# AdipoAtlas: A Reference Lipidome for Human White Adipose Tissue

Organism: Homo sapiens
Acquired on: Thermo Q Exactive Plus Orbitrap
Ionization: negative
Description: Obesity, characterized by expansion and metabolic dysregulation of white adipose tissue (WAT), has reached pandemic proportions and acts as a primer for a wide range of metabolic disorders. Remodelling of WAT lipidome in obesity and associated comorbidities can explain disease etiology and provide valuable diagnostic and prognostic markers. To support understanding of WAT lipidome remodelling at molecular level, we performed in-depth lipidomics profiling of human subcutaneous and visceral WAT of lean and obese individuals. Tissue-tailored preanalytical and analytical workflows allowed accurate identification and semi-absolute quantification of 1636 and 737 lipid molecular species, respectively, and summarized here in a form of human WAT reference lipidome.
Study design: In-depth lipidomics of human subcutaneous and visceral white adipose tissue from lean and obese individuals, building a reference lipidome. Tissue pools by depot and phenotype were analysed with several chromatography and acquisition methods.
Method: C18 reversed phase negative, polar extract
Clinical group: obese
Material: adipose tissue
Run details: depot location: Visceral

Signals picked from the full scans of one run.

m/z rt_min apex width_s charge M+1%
662.842 27.48 6.7e4 6 - -
354.909 27.48 6.6e4 26 - -
922.818 27.48 6.2e4 7 - -
730.830 27.48 4.6e4 4 - -
844.801 27.48 4.3e4 10 - -
430.928 27.48 3.7e5 20 1 14
634.891 27.48 1.4e5 157 - -
526.866 27.48 1.1e5 12 - -
666.842 27.48 9.8e4 6 - -
734.829 27.48 6.9e4 5 - -
404.882 27.48 5.2e4 25 - -
130.983 27.49 2.8e5 6 1 18
254.917 27.49 2.7e5 5 - -
322.904 27.49 2.0e5 24 - -
598.855 27.49 1.4e5 6 - -
128.959 27.49 7.5e4 8 - -
696.861 27.49 7.2e4 4 - -
420.900 27.49 5.4e4 158 - -
792.800 27.49 4.7e4 6 - -
764.848 27.49 4.4e4 4 - -
294.953 27.50 1.1e6 6 1 11
446.906 27.50 1.0e6 71 1 8
230.766 27.50 7.3e5 2 - -
159.979 27.50 4.9e5 5 1 14
114.989 27.50 3.6e5 5 1 14
227.967 27.50 2.2e5 6 1 16
186.929 27.50 2.1e5 10 - -
530.867 27.50 1.5e5 6 - -
352.912 27.50 1.4e5 153 - -
462.880 27.50 1.0e5 5 - -
164.947 27.50 9.1e4 7 - -
780.825 27.50 8.7e4 5 - -
656.825 27.50 7.8e4 4 - -
284.924 27.50 6.6e4 159 - -
363.774 27.50 6.4e4 4 - -
848.813 27.50 6.3e4 5 - -
724.813 27.50 5.7e4 4 - -
922.757 27.50 5.1e4 2 - -
802.816 27.50 5.0e4 5 - -
396.891 27.50 5.0e4 56 - -
382.911 27.50 4.6e4 7 - -
356.888 27.50 4.5e4 26 - -
288.900 27.50 4.3e4 43 - -
218.934 27.50 4.0e4 15 - -
136.862 27.51 4.5e5 22 - -
560.886 27.51 2.0e5 4 1 18
368.889 27.51 2.0e5 118 - -
712.838 27.51 1.6e5 5 1 15
628.874 27.51 1.5e5 4 - -
520.849 27.51 1.3e5 3 - -
588.837 27.51 1.2e5 4 - -
394.892 27.51 1.1e5 5 - -
148.950 27.51 9.3e4 23 - -
408.934 27.51 8.7e4 4 - -
566.834 27.51 6.8e4 5 - -
728.812 27.51 6.1e4 2 - -
786.783 27.51 4.8e4 3 - -
232.922 27.51 4.6e4 3 - -
300.910 27.51 4.3e4 4 - -
368.897 27.51 4.2e4 4 - -
243.956 27.51 4.1e4 6 - -
576.864 27.52 6.3e5 4 1 8
424.911 27.52 3.6e5 4 1 11
138.860 27.52 3.6e5 6 - -
644.851 27.52 3.5e5 4 1 12
492.899 27.52 2.7e5 4 1 15
384.875 27.52 2.2e5 3 - -
452.862 27.52 1.3e5 4 - -
300.902 27.52 1.3e5 70 - -
524.850 27.52 1.1e5 5 - -
650.808 27.52 9.8e4 3 - -
660.825 27.52 9.5e4 3 - -
216.937 27.52 8.7e4 164 - -
718.796 27.52 8.4e4 2 - -
326.905 27.52 5.4e4 6 - -
498.855 27.52 4.2e4 4 - -
758.832 27.52 4.1e4 3 - -
221.800 27.52 4.1e4 13 - -
508.876 27.53 1.0e6 4 1 10
356.924 27.53 4.2e5 5 1 12
272.959 27.53 4.0e5 4 1 23
316.887 27.53 2.2e5 5 - -
582.820 27.53 1.8e5 3 - -
514.833 27.53 1.7e5 4 - -
774.809 27.53 1.5e5 3 - -
622.857 27.53 1.5e5 4 - -
592.838 27.53 9.4e4 4 - -
690.844 27.53 8.9e4 4 - -
430.860 27.53 7.8e4 4 - -
444.882 27.53 7.1e4 6 - -
498.847 27.53 7.0e4 4 - -
780.766 27.53 6.8e4 3 - -
842.796 27.53 6.6e4 3 - -
246.936 27.53 6.2e4 7 - -
430.868 27.53 5.0e4 3 - -
175.969 27.53 4.9e4 4 - -
259.933 27.53 4.8e4 7 - -
180.862 27.53 4.6e4 6 - -
169.834 27.53 4.4e4 2 - -
236.759 27.54 8.7e5 4 - -
162.844 27.54 4.8e5 2 - -
706.822 27.54 2.6e5 4 1 12
554.869 27.54 2.4e5 4 1 18
238.757 27.54 1.8e5 5 - -
456.863 27.54 1.1e5 5 - -
712.778 27.54 1.1e5 3 - -
654.808 27.54 8.5e4 5 - -
722.796 27.54 5.5e4 3 - -
334.893 27.54 5.3e4 4 - -
140.898 27.54 5.0e4 7 - -
910.723 27.54 4.7e4 3 - -
402.917 27.54 4.6e4 7 - -
616.803 27.54 4.0e4 6 - -
638.834 27.55 5.0e5 5 1 15
332.660 27.55 3.6e5 6 - -
330.662 27.55 3.0e5 7 - -
248.900 27.55 3.0e5 11 - -
486.882 27.55 2.9e5 5 1 18
446.845 27.55 2.3e5 6 - -
334.658 27.55 2.0e5 7 - -
644.791 27.55 1.8e5 5 - -
586.821 27.55 1.3e5 6 - -
376.894 27.55 9.1e4 8 - -
836.779 27.55 9.1e4 5 - -
574.839 27.55 7.0e4 7 - -
842.735 27.55 6.7e4 5 - -
560.827 27.55 6.0e4 4 - -
582.760 27.55 5.4e4 5 - -
280.905 27.55 4.8e4 4 - -
966.737 27.55 4.3e4 5 - -
752.814 27.55 4.3e4 4 - -
570.847 27.55 1.2e6 6 1 9
576.803 27.55 3.6e5 6 1 8
289.937 27.55 2.0e5 6 1 30
768.792 27.55 1.9e5 6 1 17
706.761 27.55 1.8e5 8 - -
774.749 27.55 9.4e4 6 - -
278.908 27.55 8.8e4 5 - -
684.827 27.55 8.6e4 5 - -
296.882 27.55 5.9e4 9 - -
644.730 27.55 5.8e4 5 - -
492.830 27.55 5.2e4 7 - -
666.811 27.55 4.3e4 5 - -
592.777 27.55 4.1e4 8 - -
700.805 27.56 4.7e5 7 1 12
418.894 27.56 3.5e5 7 1 15
294.885 27.56 2.0e5 8 - -
202.798 27.56 2.0e5 3 - -
616.840 27.56 1.5e5 5 1 33
328.665 27.56 1.5e5 7 - -
548.852 27.56 1.2e5 7 - -
221.025 27.56 1.0e5 16 - -
904.706 27.56 8.1e4 5 - -
518.833 27.56 7.9e4 9 - -
362.873 27.56 6.9e4 7 - -
305.926 27.56 6.0e4 7 - -
384.814 27.56 5.0e4 13 - -
1028.707 27.56 4.9e4 7 - -
348.940 27.56 4.8e4 9 - -
972.693 27.56 4.8e4 5 - -
424.843 27.56 4.6e4 9 - -
492.838 27.56 4.5e4 5 - -
734.768 27.56 4.5e4 8 - -
146.923 27.56 4.4e4 17 - -
294.893 27.56 4.1e4 9 - -
240.795 27.57 5.1e5 15 - -
128.883 27.57 4.6e5 3 - -
189.008 27.57 4.5e5 10 1 5
508.816 27.57 3.5e5 8 1 7
378.858 27.57 3.2e5 10 - -
244.790 27.57 3.1e5 10 - -
638.774 27.57 2.4e5 8 1 11
830.763 27.57 2.0e5 7 1 18
174.953 27.57 1.8e5 10 - -
189.838 27.57 1.3e5 10 - -
898.750 27.57 1.2e5 5 1 21
548.816 27.57 1.1e5 11 - -
336.655 27.57 8.3e4 6 - -
960.720 27.57 7.7e4 8 - -
390.874 27.57 5.5e4 6 - -
746.798 27.57 5.3e4 6 - -
520.832 27.57 4.8e4 7 - -
814.785 27.57 4.7e4 5 - -
388.875 27.57 4.5e4 11 - -
594.813 27.57 4.3e4 12 - -
1096.633 27.57 4.3e4 7 - -
704.797 27.57 4.2e4 7 - -
560.817 27.57 4.2e4 5 - -
632.817 27.58 8.4e5 8 - -
142.896 27.58 4.7e5 5 - -
300.697 27.58 1.1e5 14 - -
344.686 27.58 1.1e5 13 - -
146.892 27.58 6.8e4 54 - -
323.885 27.58 6.6e4 10 - -
716.778 27.58 6.5e4 7 - -
514.772 27.58 5.9e4 9 - -
218.982 27.58 5.5e4 11 - -
648.791 27.58 5.2e4 8 - -
722.735 27.58 4.7e4 3 - -
731.789 27.58 4.3e4 6 - -
